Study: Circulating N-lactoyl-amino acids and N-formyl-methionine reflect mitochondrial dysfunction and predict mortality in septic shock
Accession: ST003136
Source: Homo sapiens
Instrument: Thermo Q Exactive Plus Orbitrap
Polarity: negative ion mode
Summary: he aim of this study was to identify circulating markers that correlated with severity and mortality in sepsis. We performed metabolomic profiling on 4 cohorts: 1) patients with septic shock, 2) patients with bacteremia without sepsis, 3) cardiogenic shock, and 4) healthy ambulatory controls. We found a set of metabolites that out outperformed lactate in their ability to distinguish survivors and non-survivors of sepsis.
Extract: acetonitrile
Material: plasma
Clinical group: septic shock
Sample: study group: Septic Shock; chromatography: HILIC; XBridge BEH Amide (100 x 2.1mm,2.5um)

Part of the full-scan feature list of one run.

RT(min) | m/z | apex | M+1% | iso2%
6.72 | 366.986 | 2.7e5 | - | -
6.72 | 288.393 | 1.8e5 | - | -
6.72 | 215.010 | 1.6e5 | - | -
6.72 | 157.123 | 1.5e5 | - | -
6.72 | 217.003 | 1.4e5 | - | -
6.72 | 236.023 | 1.2e5 | - | -
6.72 | 90.028 | 9.6e4 | - | -
6.72 | 102.064 | 8.0e4 | - | -
6.74 | 92.035 | 8.6e5 | - | -
6.74 | 426.998 | 1.9e5 | - | -
6.74 | 129.092 | 7.2e4 | - | -
6.75 | 348.105 | 2.1e5 | - | -
6.77 | 391.009 | 2.5e5 | - | -
6.77 | 91.030 | 2.5e5 | - | -
6.77 | 397.079 | 1.8e5 | - | -
6.79 | 205.035 | 3.1e5 | - | -
6.79 | 96.970 | 3.0e5 | - | -
6.79 | 627.139 | 1.3e5 | - | -
6.79 | 403.100 | 8.9e4 | - | -
6.79 | 127.001 | 8.1e4 | - | -
6.79 | 519.040 | 7.8e4 | - | -
6.79 | 130.087 | 5.7e4 | - | -
6.79 | 606.159 | 5.5e4 | - | -
6.79 | 315.070 | 5.0e4 | - | -
6.79 | 281.249 | 3.9e4 | - | -
6.81 | 307.078 | 3.3e5 | - | -
6.81 | 665.085 | 2.0e5 | - | -
6.81 | 331.079 | 2.0e5 | - | -
6.81 | 703.033 | 1.5e5 | - | -
6.81 | 725.014 | 8.7e4 | - | -
6.81 | 219.014 | 7.5e4 | - | -
6.81 | 150.012 | 4.7e4 | - | -
6.81 | 106.059 | 4.2e4 | - | -
6.81 | 538.015 | 3.9e4 | - | -
6.81 | 74.033 | 3.6e4 | - | -
6.83 | 344.004 | 3.5e5 | - | -
6.83 | 272.071 | 1.6e5 | - | -
6.83 | 305.063 | 1.4e5 | - | -
6.83 | 687.068 | 1.3e5 | - | -
6.83 | 709.049 | 6.6e4 | - | -
6.83 | 172.998 | 5.7e4 | - | -
6.83 | 541.022 | 4.4e4 | - | -
6.83 | 235.046 | 3.7e4 | - | -
6.85 | 209.030 | 1.4e5 | - | -
6.85 | 290.914 | 1.4e5 | - | -
6.85 | 191.010 | 1.1e5 | - | -
6.85 | 126.017 | 1.1e5 | - | -
6.85 | 145.014 | 9.1e4 | - | -
6.85 | 74.025 | 9.1e4 | - | -
6.85 | 152.047 | 6.5e4 | - | -
6.85 | 219.051 | 4.5e4 | - | -
6.85 | 177.040 | 4.3e4 | - | -
6.85 | 171.139 | 4.2e4 | - | -
6.85 | 181.045 | 4.1e4 | - | -
6.85 | 167.018 | 3.9e4 | - | -
6.85 | 223.082 | 3.6e4 | - | -
6.85 | 190.931 | 3.6e4 | - | -
6.87 | 449.153 | 7.0e5 | 19 | -
6.87 | 433.015 | 3.8e5 | 17 | -
6.87 | 190.036 | 2.6e5 | 12 | -
6.87 | 115.004 | 1.2e5 | - | -
6.87 | 401.069 | 1.1e5 | - | -
6.87 | 515.018 | 1.1e5 | - | -
6.87 | 142.996 | 8.5e4 | - | -
6.87 | 530.030 | 5.5e4 | - | -
6.87 | 731.032 | 5.5e4 | - | -
6.87 | 80.012 | 4.3e4 | - | -
6.87 | 157.994 | 3.9e4 | - | -
6.87 | 350.002 | 3.8e4 | - | -
6.87 | 671.102 | 3.6e4 | - | -
6.87 | 175.025 | 3.4e4 | - | -
6.89 | 342.000 | 9.5e5 | 10 | -
6.89 | 111.009 | 9.5e5 | 6 | -
6.89 | 173.009 | 5.5e5 | 7 | -
6.89 | 357.029 | 2.9e5 | - | -
6.89 | 122.025 | 2.9e5 | - | -
6.89 | 294.994 | 1.1e5 | - | -
6.89 | 163.025 | 7.4e4 | - | -
6.89 | 368.986 | 6.7e4 | - | -
6.89 | 473.007 | 6.6e4 | - | -
6.89 | 521.035 | 5.4e4 | - | -
6.89 | 348.000 | 5.1e4 | - | -
6.89 | 350.996 | 4.1e4 | - | -
6.89 | 164.978 | 3.9e4 | - | -
6.89 | 120.057 | 3.9e4 | - | -
6.89 | 248.023 | 3.7e4 | - | -
6.89 | 138.037 | 3.4e4 | - | -
6.91 | 92.035 | 8.2e5 | - | -
6.91 | 147.030 | 2.9e5 | - | -
6.91 | 91.030 | 2.3e5 | - | -
6.91 | 105.038 | 1.3e5 | - | -
6.91 | 261.073 | 1.2e5 | - | -
6.91 | 335.158 | 8.7e4 | - | -
6.91 | 448.990 | 8.4e4 | - | -
6.91 | 318.094 | 8.0e4 | - | -
6.91 | 240.007 | 5.2e4 | - | -
6.91 | 236.988 | 3.2e4 | - | -
6.91 | 126.905 | 3.2e4 | - | -
6.91 | 538.980 | 3.2e4 | - | -
6.93 | 100.986 | 2.8e5 | - | -
6.93 | 137.036 | 1.0e5 | - | -
6.93 | 247.057 | 7.3e4 | - | -
6.93 | 196.976 | 6.7e4 | - | -
6.95 | 293.136 | 3.4e5 | 11 | -
6.95 | 299.156 | 2.1e5 | - | -
6.95 | 503.162 | 1.6e5 | - | -
6.95 | 563.183 | 1.1e5 | - | -
6.95 | 103.004 | 7.1e4 | - | -
6.95 | 341.109 | 6.3e4 | - | -
6.95 | 173.093 | 4.5e4 | - | -
6.95 | 458.091 | 4.1e4 | - | -
6.95 | 177.129 | 3.7e4 | - | -
6.95 | 375.139 | 3.7e4 | - | -
6.95 | 344.023 | 3.3e4 | - | -
6.97 | 296.038 | 5.3e5 | 11 | 10
6.97 | 117.016 | 1.2e5 | - | -
6.97 | 439.033 | 1.2e5 | - | -
6.97 | 221.067 | 1.0e5 | - | -
6.97 | 373.003 | 6.6e4 | - | -
6.97 | 300.005 | 6.1e4 | - | -
6.97 | 118.942 | 6.0e4 | - | -
6.97 | 143.035 | 4.6e4 | - | -
6.97 | 162.049 | 3.8e4 | - | -
6.97 | 555.010 | 3.4e4 | - | -
6.97 | 530.992 | 3.3e4 | - | -
6.99 | 455.007 | 6.3e4 | - | -
6.99 | 165.019 | 5.8e4 | - | -
6.99 | 134.018 | 5.4e4 | - | -
6.99 | 410.988 | 4.7e4 | - | -
7.01 | 146.046 | 3.1e5 | 7 | -
7.01 | 82.954 | 9.7e4 | - | -
7.01 | 112.040 | 6.5e4 | - | -
7.01 | 123.902 | 4.6e4 | - | -
7.01 | 365.988 | 4.2e4 | - | -
7.04 | 307.151 | 2.5e5 | 13 | -
7.04 | 165.040 | 1.8e5 | - | -
7.04 | 313.172 | 1.5e5 | - | -
7.04 | 351.022 | 5.4e4 | - | -
7.04 | 200.945 | 5.4e4 | - | -
7.04 | 130.051 | 4.8e4 | - | -
7.04 | 389.154 | 3.4e4 | - | -
7.04 | 253.032 | 3.2e4 | - | -
7.06 | 135.030 | 3.9e5 | - | -
7.06 | 195.051 | 2.1e5 | - | -
7.06 | 160.025 | 8.3e4 | - | -
7.06 | 151.984 | 6.6e4 | - | -
7.06 | 300.991 | 5.5e4 | - | -
7.06 | 240.016 | 4.5e4 | - | -
7.06 | 770.207 | 3.2e4 | - | -
7.06 | 173.057 | 3.2e4 | - | -
7.08 | 120.012 | 2.9e5 | - | -
7.08 | 260.999 | 1.8e5 | - | -
7.10 | 320.062 | 3.2e5 | 10 | -
7.10 | 302.052 | 1.1e5 | - | -
7.10 | 141.023 | 4.3e4 | - | -
7.12 | 838.216 | 5.4e4 | 58 | -
7.12 | 74.007 | 3.3e4 | - | -
7.16 | 172.958 | 7.4e5 | - | -
7.16 | 700.713 | 4.4e4 | 84 | -
7.18 | 221.060 | 9.3e4 | - | -
7.18 | 202.120 | 7.4e4 | - | -
7.18 | 733.699 | 5.3e4 | 66 | -
7.20 | 722.708 | 2.2e5 | 77 | -
7.20 | 140.012 | 7.7e4 | - | -
7.23 | 203.104 | 7.7e4 | - | -
7.29 | 906.226 | 5.5e4 | 92 | -
7.31 | 974.236 | 4.7e4 | 74 | -
7.33 | 242.080 | 5.0e4 | - | -
7.33 | 84.951 | 3.7e4 | - | -
7.36 | 270.943 | 5.7e4 | - | -
7.36 | 141.023 | 3.2e4 | - | -
7.38 | 288.132 | 5.4e4 | - | -
7.38 | 273.891 | 3.5e4 | - | -
7.40 | 328.985 | 1.2e5 | - | -
7.40 | 352.946 | 4.3e4 | - | -
7.42 | 204.971 | 2.1e5 | - | -
7.42 | 286.974 | 1.1e5 | - | -
7.42 | 182.989 | 6.2e4 | - | -
7.44 | 260.125 | 1.1e5 | - | -
7.44 | 274.141 | 8.9e4 | - | -
7.46 | 98.949 | 9.5e4 | - | -
7.51 | 665.215 | 8.0e4 | - | -
7.53 | 215.033 | 3.8e4 | - | -
7.57 | 180.952 | 3.7e4 | - | -
7.59 | 201.136 | 2.0e5 | 8 | -
7.62 | 116.973 | 5.3e4 | - | -
7.68 | 302.948 | 5.9e4 | - | -
7.72 | 183.016 | 4.3e4 | - | -
7.75 | 305.023 | 8.1e4 | - | -
7.75 | 344.959 | 5.4e4 | - | -
7.75 | 368.975 | 5.1e4 | - | -
7.75 | 196.984 | 5.1e4 | - | -
7.75 | 446.964 | 4.1e4 | - | -
7.77 | 220.945 | 1.1e5 | - | -
7.77 | 380.935 | 5.5e4 | - | -
7.77 | 114.980 | 5.2e4 | - | -
7.79 | 246.981 | 3.4e5 | - | -
7.79 | 364.961 | 1.0e5 | - | -
7.79 | 182.013 | 3.3e4 | - | -
7.81 | 167.021 | 7.0e4 | - | -
7.83 | 136.033 | 8.6e5 | - | -
7.83 | 116.929 | 6.7e5 | - | -
7.83 | 263.013 | 1.4e5 | - | -
7.83 | 345.015 | 6.9e4 | - | -
7.83 | 144.976 | 4.9e4 | - | -
7.83 | 387.027 | 3.1e4 | - | -
7.85 | 262.955 | 1.1e5 | - | -
7.85 | 278.987 | 3.2e4 | - | -
7.88 | 200.955 | 6.1e4 | - | -
7.90 | 254.961 | 3.3e4 | - | -
7.92 | 181.010 | 6.0e5 | - | -
7.92 | 282.958 | 2.3e5 | 5 | -
7.92 | 298.932 | 1.2e5 | - | -
7.92 | 204.913 | 4.7e4 | - | -
7.96 | 276.950 | 3.8e4 | - | -
7.96 | 116.960 | 3.1e4 | - | -
7.98 | 411.043 | 4.4e4 | - | -
7.98 | 187.120 | 3.1e4 | - | -
8.03 | 213.086 | 2.6e5 | - | -
8.03 | 419.114 | 5.4e4 | - | -
8.03 | 397.048 | 3.8e4 | - | -
8.03 | 131.076 | 3.1e4 | - | -
8.05 | 337.111 | 1.3e5 | - | -
8.05 | 359.093 | 6.2e4 | - | -
8.05 | 216.060 | 4.1e4 | - | -
8.07 | 255.108 | 7.2e5 | 9 | -
8.07 | 305.048 | 4.9e5 | - | -
8.07 | 195.086 | 2.5e5 | - | -
8.07 | 293.063 | 2.3e5 | - | -
8.07 | 277.089 | 1.8e5 | - | -
8.07 | 369.198 | 1.6e5 | 13 | -
8.07 | 107.046 | 1.5e5 | - | -
8.07 | 327.176 | 1.4e5 | - | -
8.07 | 285.155 | 1.1e5 | - | -
8.07 | 171.075 | 1.1e5 | - | -
8.07 | 375.067 | 1.0e5 | - | -
8.07 | 347.216 | 6.7e4 | - | -
8.07 | 299.074 | 5.6e4 | - | -
8.07 | 311.146 | 5.5e4 | - | -
8.07 | 451.201 | 5.1e4 | - | -
8.07 | 306.047 | 4.1e4 | - | -
8.07 | 333.045 | 4.0e4 | - | -
8.09 | 271.082 | 1.6e5 | - | -
8.09 | 251.041 | 9.2e4 | - | -
8.09 | 174.102 | 6.5e4 | - | -
8.09 | 156.078 | 6.5e4 | - | -
8.09 | 131.088 | 5.9e4 | - | -
8.09 | 253.078 | 4.7e4 | - | -
8.09 | 178.059 | 4.4e4 | - | -
8.09 | 317.083 | 4.1e4 | - | -
8.09 | 391.041 | 4.1e4 | - | -
8.09 | 197.093 | 4.0e4 | - | -
8.09 | 131.087 | 3.8e4 | - | -
8.09 | 307.045 | 3.6e4 | - | -
8.09 | 413.023 | 3.4e4 | - | -
8.09 | 467.175 | 3.3e4 | - | -
8.09 | 489.157 | 3.2e4 | - | -
8.11 | 132.080 | 6.3e4 | - | -
8.13 | 299.170 | 1.7e5 | - | -
8.13 | 189.124 | 9.6e4 | - | -
8.13 | 102.056 | 5.0e4 | - | -
8.13 | 114.936 | 4.9e4 | - | -
8.13 | 461.152 | 3.4e4 | - | -
8.13 | 221.031 | 3.4e4 | - | -
8.13 | 144.030 | 3.3e4 | - | -
8.15 | 94.981 | 6.8e5 | - | -
8.15 | 154.062 | 6.7e5 | 8 | 3
8.15 | 293.176 | 2.0e5 | - | -
8.15 | 341.192 | 1.7e5 | - | -
8.15 | 193.035 | 6.9e4 | - | -
8.15 | 331.100 | 6.3e4 | - | -
8.15 | 186.077 | 5.2e4 | - | -
8.15 | 331.182 | 4.6e4 | - | -
8.15 | 115.921 | 4.3e4 | - | -
8.15 | 423.195 | 3.9e4 | - | -
8.15 | 178.072 | 3.4e4 | - | -
8.17 | 319.063 | 9.2e5 | 10 | 6
8.17 | 182.032 | 3.2e5 | 6 | -
8.17 | 185.091 | 2.2e5 | - | -
8.17 | 313.186 | 1.9e5 | 14 | -
8.17 | 313.089 | 1.2e5 | - | -
8.17 | 267.094 | 1.2e5 | - | -
8.17 | 131.046 | 9.1e4 | - | -
8.17 | 325.162 | 8.1e4 | - | -
8.17 | 118.051 | 7.5e4 | - | -
8.17 | 229.080 | 6.7e4 | - | -
8.17 | 309.105 | 6.5e4 | - | -
8.17 | 230.076 | 5.3e4 | - | -
8.17 | 333.079 | 5.3e4 | - | -
8.17 | 361.111 | 4.7e4 | - | -
8.17 | 243.075 | 4.2e4 | - | -
8.17 | 139.026 | 4.2e4 | - | -
8.17 | 241.086 | 3.8e4 | - | -
8.19 | 265.057 | 2.0e5 | - | -
8.19 | 349.097 | 5.0e4 | - | -
8.19 | 385.016 | 4.1e4 | - | -
8.19 | 203.057 | 3.6e4 | - | -
8.19 | 333.066 | 3.3e4 | - | -
8.21 | 347.060 | 8.3e4 | - | -
8.21 | 247.166 | 7.5e4 | - | -
8.21 | 104.036 | 6.8e4 | - | -
8.21 | 397.041 | 4.2e4 | - | -
8.21 | 281.031 | 3.3e4 | - | -
8.21 | 127.051 | 3.2e4 | - | -
8.23 | 227.101 | 2.8e5 | 9 | -
8.23 | 72.993 | 1.0e5 | - | -
8.23 | 294.179 | 4.2e4 | - | -
8.23 | 145.156 | 3.9e4 | - | -
8.25 | 146.966 | 4.4e4 | - | -
8.25 | 433.026 | 3.2e4 | - | -
8.31 | 161.093 | 2.2e5 | 7 | -
8.46 | 95.980 | 3.7e4 | - | -
8.57 | 173.129 | 1.4e5 | - | -
8.65 | 91.030 | 2.0e5 | - | -
8.72 | 286.974 | 6.0e4 | - | -
8.82 | 78.959 | 4.7e5 | - | -
8.89 | 191.011 | 6.4e4 | - | -
8.91 | 118.952 | 4.9e4 | - | -
8.91 | 288.950 | 3.2e4 | - | -
8.93 | 344.013 | 5.4e4 | - | -
8.97 | 461.965 | 8.8e4 | - | -
8.97 | 485.936 | 7.6e4 | - | -
8.97 | 191.029 | 6.4e4 | - | -
8.97 | 300.005 | 4.9e4 | - | -
8.99 | 342.000 | 9.0e5 | 11 | -
8.99 | 192.023 | 5.8e5 | - | -
8.99 | 463.954 | 1.6e5 | - | -
8.99 | 508.001 | 8.7e4 | - | -
8.99 | 465.990 | 6.3e4 | - | -
9.01 | 91.030 | 2.1e5 | - | -
9.01 | 190.036 | 2.0e5 | 10 | -
9.03 | 688.997 | 4.6e4 | - | -
9.06 | 710.979 | 4.7e4 | - | -
9.08 | 346.000 | 2.9e5 | - | -
9.08 | 344.017 | 1.0e5 | - | -
9.10 | 193.024 | 1.3e5 | - | -
9.12 | 147.947 | 3.3e4 | - | -
9.14 | 101.061 | 9.1e5 | - | -
9.14 | 425.998 | 2.4e5 | 14 | -
9.14 | 343.973 | 1.0e5 | - | -
9.14 | 343.978 | 9.7e4 | - | -
9.14 | 294.994 | 7.8e4 | - | -
9.14 | 590.005 | 3.7e4 | - | -
9.16 | 344.023 | 3.5e4 | - | -
9.18 | 543.968 | 4.6e4 | - | -
9.25 | 200.986 | 1.8e5 | - | -
9.35 | 583.913 | 3.7e4 | - | -
9.40 | 191.027 | 4.4e4 | - | -
9.42 | 91.030 | 2.1e5 | - | -
9.42 | 567.939 | 4.5e4 | - | -
9.76 | 216.928 | 1.1e5 | - | -
10.09 | 380.935 | 5.5e4 | - | -
10.16 | 276.950 | 4.3e4 | - | -
10.22 | 91.030 | 1.9e5 | - | -
10.27 | 282.958 | 1.8e5 | - | -
10.29 | 298.932 | 1.1e5 | - | -
10.31 | 344.959 | 4.2e4 | - | -
10.31 | 302.948 | 3.8e4 | - | -
10.33 | 410.988 | 3.5e4 | - | -
10.35 | 278.001 | 4.9e4 | - | -
10.42 | 122.025 | 7.1e4 | - | -
10.57 | 260.976 | 2.4e5 | 4 | -
10.57 | 91.030 | 2.0e5 | - | -
10.57 | 364.961 | 9.3e4 | - | -
10.61 | 446.964 | 3.2e4 | - | -
10.64 | 345.015 | 5.4e4 | - | -
10.75 | 340.924 | 3.4e4 | - | -
10.81 | 247.990 | 5.7e4 | - | -
10.96 | 122.025 | 6.8e4 | - | -
10.96 | 278.932 | 5.9e4 | - | -
11.10 | 178.973 | 5.4e5 | - | -
11.18 | 91.030 | 1.6e5 | - | -
11.21 | 256.950 | 6.4e4 | - | -
11.31 | 195.906 | 2.9e5 | - | -
11.31 | 360.935 | 4.2e4 | - | -
11.34 | 194.947 | 8.7e4 | - | -
11.49 | 273.883 | 6.1e4 | - | -
11.53 | 114.934 | 7.6e4 | - | -
11.53 | 105.047 | 6.1e4 | - | -
11.53 | 198.918 | 3.2e4 | - | -
11.56 | 91.030 | 1.5e5 | - | -
11.56 | 305.023 | 9.9e4 | - | -
11.58 | 252.924 | 9.4e4 | - | -
11.62 | 236.953 | 5.8e4 | - | -
11.64 | 192.911 | 1.1e5 | - | -
11.66 | 272.883 | 2.7e5 | - | -
11.66 | 117.929 | 1.6e5 | - | -
11.69 | 234.914 | 5.7e4 | - | -
11.71 | 174.947 | 3.5e5 | - | -
11.71 | 350.861 | 4.8e4 | - | -
11.73 | 387.026 | 3.6e4 | - | -
11.77 | 246.950 | 4.8e4 | - | -
11.77 | 118.927 | 4.4e4 | - | -
11.77 | 314.906 | 3.6e4 | - | -
11.86 | 176.936 | 3.8e4 | - | -
11.97 | 91.030 | 1.3e5 | - | -
12.04 | 196.903 | 7.6e4 | - | -
12.08 | 92.975 | 3.3e4 | - | -
12.48 | 143.916 | 1.8e5 | - | -
12.54 | 91.030 | 1.2e5 | - | -
